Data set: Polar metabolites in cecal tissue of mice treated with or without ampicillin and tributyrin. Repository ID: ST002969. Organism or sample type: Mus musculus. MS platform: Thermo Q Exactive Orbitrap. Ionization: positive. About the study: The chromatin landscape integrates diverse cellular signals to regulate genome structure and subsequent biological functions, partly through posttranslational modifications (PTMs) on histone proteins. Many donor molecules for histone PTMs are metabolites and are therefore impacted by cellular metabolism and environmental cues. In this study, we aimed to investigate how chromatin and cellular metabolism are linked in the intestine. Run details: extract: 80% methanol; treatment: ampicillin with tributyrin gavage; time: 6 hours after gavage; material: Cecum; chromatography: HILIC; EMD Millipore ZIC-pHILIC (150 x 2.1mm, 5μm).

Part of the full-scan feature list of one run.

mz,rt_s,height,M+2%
243.074,1064,8.5e4,-
227.016,1068,1.7e5,-
187.000,1068,1.2e5,-
150.058,1068,6.8e4,-
867.237,1069,3.9e5,16
667.229,1069,1.2e5,10
600.262,1069,1.0e5,6
649.219,1069,9.1e4,10
222.061,1070,4.1e5,-
242.990,1070,3.4e5,-
349.160,1070,1.3e5,-
216.632,1072,1.6e5,-
100.039,1072,9.3e4,-
655.170,1073,1.6e5,11
135.101,1074,3.0e5,-
301.043,1074,1.4e5,-
285.069,1074,1.2e5,-
746.098,1074,6.4e5,7
548.088,1074,1.1e5,-
291.082,1076,4.4e5,-
260.148,1076,3.1e5,-
115.069,1076,3.0e5,-
329.038,1076,2.5e5,-
134.045,1076,2.1e5,-
313.064,1076,1.4e5,-
376.171,1076,9.9e4,-
306.093,1076,8.9e4,-
283.601,1076,7.2e4,-
173.128,1078,7.9e4,-
645.131,1078,1.9e5,12
61.059,1080,7.9e4,-
521.112,1080,7.3e4,-
249.072,1082,5.0e5,-
271.054,1082,6.8e4,-
516.156,1082,1.0e5,-
234.077,1084,3.6e5,-
330.093,1084,3.1e5,-
72.978,1084,1.4e5,-
271.143,1084,1.3e5,-
167.013,1084,1.1e5,-
372.216,1084,1.1e5,-
340.081,1084,9.8e4,-
287.028,1084,9.6e4,-
158.922,1084,8.2e4,-
61.053,1084,8.0e4,-
483.218,1084,3.5e5,5
175.144,1086,5.9e5,-
238.038,1086,2.1e5,-
273.653,1086,1.9e5,-
295.999,1086,1.2e5,-
493.200,1086,2.3e5,4
515.208,1088,2.4e5,-
444.032,1088,2.0e5,-
590.089,1088,8.8e4,-
682.306,1088,8.5e4,-
657.122,1088,7.1e4,-
72.081,1090,3.0e5,-
635.141,1090,8.2e5,9
453.208,1090,2.5e5,-
697.063,1090,1.3e5,42
575.192,1090,7.2e4,-
144.102,1091,8.6e5,-
147.113,1091,1.6e5,-
72.978,1091,1.3e5,-
162.126,1091,7.8e4,-
673.097,1092,2.6e5,15
546.299,1092,6.8e4,-
346.047,1093,1.0e5,-
232.165,1093,7.5e4,-
543.132,1094,4.7e5,-
684.255,1094,3.0e5,-
705.185,1094,2.6e5,-
479.204,1094,7.3e4,-
277.095,1095,2.6e5,-
711.052,1095,1.4e5,-
555.123,1095,1.3e5,-
308.081,1097,5.4e5,-
209.069,1097,3.1e5,8
347.121,1097,1.2e5,-
689.070,1097,7.5e5,27
727.026,1097,7.1e5,32
484.116,1097,5.7e5,8
657.148,1097,5.6e5,11
484.976,1097,9.8e4,-
538.127,1097,8.5e4,-
199.084,1099,2.7e5,-
764.982,1099,2.5e5,50
802.938,1099,1.7e5,56
222.029,1101,9.0e4,-
547.130,1101,2.5e5,14
695.104,1101,8.4e4,-
556.138,1103,2.2e5,-
232.040,1104,2.2e5,10
278.572,1106,8.6e4,-
174.886,1112,2.1e5,-
212.842,1112,2.0e5,-
72.978,1112,1.5e5,-
152.022,1112,1.1e5,-
115.086,1116,2.0e5,-
174.896,1116,1.2e5,-
316.786,1116,1.1e5,-
206.886,1116,9.3e4,-
276.832,1118,6.9e5,-
79.990,1118,4.2e5,-
124.923,1118,2.9e5,-
376.788,1118,2.7e5,-
115.069,1118,2.0e5,-
278.830,1118,2.0e5,-
98.926,1118,1.5e5,-
156.042,1118,1.3e5,-
316.803,1118,1.1e5,-
378.786,1118,8.2e4,-
514.700,1118,8.9e4,50
676.656,1118,8.0e4,59
234.840,1120,2.8e5,-
260.837,1120,2.7e5,-
334.012,1120,1.0e5,-
360.793,1120,9.8e4,-
140.918,1120,9.7e4,-
262.835,1120,8.6e4,-
344.798,1120,6.9e4,-
476.744,1120,1.3e5,41
576.700,1120,1.2e5,56
638.701,1120,8.1e4,56
138.919,1122,5.9e5,-
314.787,1122,3.1e5,-
180.871,1122,1.8e5,-
338.832,1122,1.3e5,-
262.852,1122,1.2e5,-
212.852,1122,8.1e4,-
268.946,1124,3.8e5,12
243.981,1124,1.7e5,-
230.990,1124,1.5e5,-
306.902,1124,1.4e5,-
178.880,1124,9.5e4,-
198.923,1125,7.7e4,-
100.076,1127,5.2e5,-
332.162,1127,1.1e5,-
300.829,1127,9.7e4,-
216.868,1129,5.9e5,-
298.813,1129,2.6e5,-
244.863,1129,2.4e5,-
260.858,1129,2.2e5,-
139.098,1129,2.2e5,-
218.866,1129,1.4e5,-
190.912,1129,1.3e5,-
246.878,1129,1.3e5,-
360.814,1129,7.8e4,-
300.812,1129,7.6e4,-
282.839,1131,2.1e5,-
284.855,1131,1.4e5,-
252.972,1131,1.2e5,-
344.840,1131,6.9e4,-
228.889,1133,2.3e5,-
230.904,1133,1.8e5,-
202.892,1133,1.0e5,-
244.884,1133,9.0e4,-
200.894,1135,6.5e5,-
80.954,1135,3.9e5,-
122.945,1135,1.7e5,-
268.881,1135,1.6e5,-
106.950,1137,4.0e5,-
266.866,1137,2.6e5,-
105.042,1137,1.7e5,-
328.866,1137,1.0e5,-
174.938,1137,8.2e4,-
296.876,1137,8.1e4,-
212.915,1139,3.8e5,-
214.930,1139,3.7e5,-
242.925,1139,1.1e5,-
130.969,1139,9.1e4,-
250.892,1141,4.4e5,-
252.907,1141,3.1e5,-
312.892,1141,1.5e5,-
228.910,1141,1.2e5,-
268.902,1141,1.1e5,-
318.879,1141,8.6e4,-
290.884,1141,8.5e4,-
186.918,1141,6.9e4,-
280.902,1143,1.9e5,-
334.874,1143,1.3e5,-
158.165,1143,8.7e4,-
236.998,1145,9.6e4,-
212.936,1147,2.4e5,-
72.978,1147,1.9e5,-
304.921,1147,1.2e5,-
130.958,1147,1.2e5,-
104.008,1147,7.1e4,-
236.933,1149,7.3e5,-
158.964,1149,6.8e5,-
106.971,1149,4.9e5,-
296.918,1149,4.5e5,-
226.951,1149,3.9e5,-
105.042,1149,3.2e5,-
132.003,1149,2.5e5,-
252.928,1149,2.2e5,-
130.969,1149,1.8e5,-
100.076,1150,6.9e5,-
191.077,1150,4.9e5,-
135.101,1150,4.7e5,-
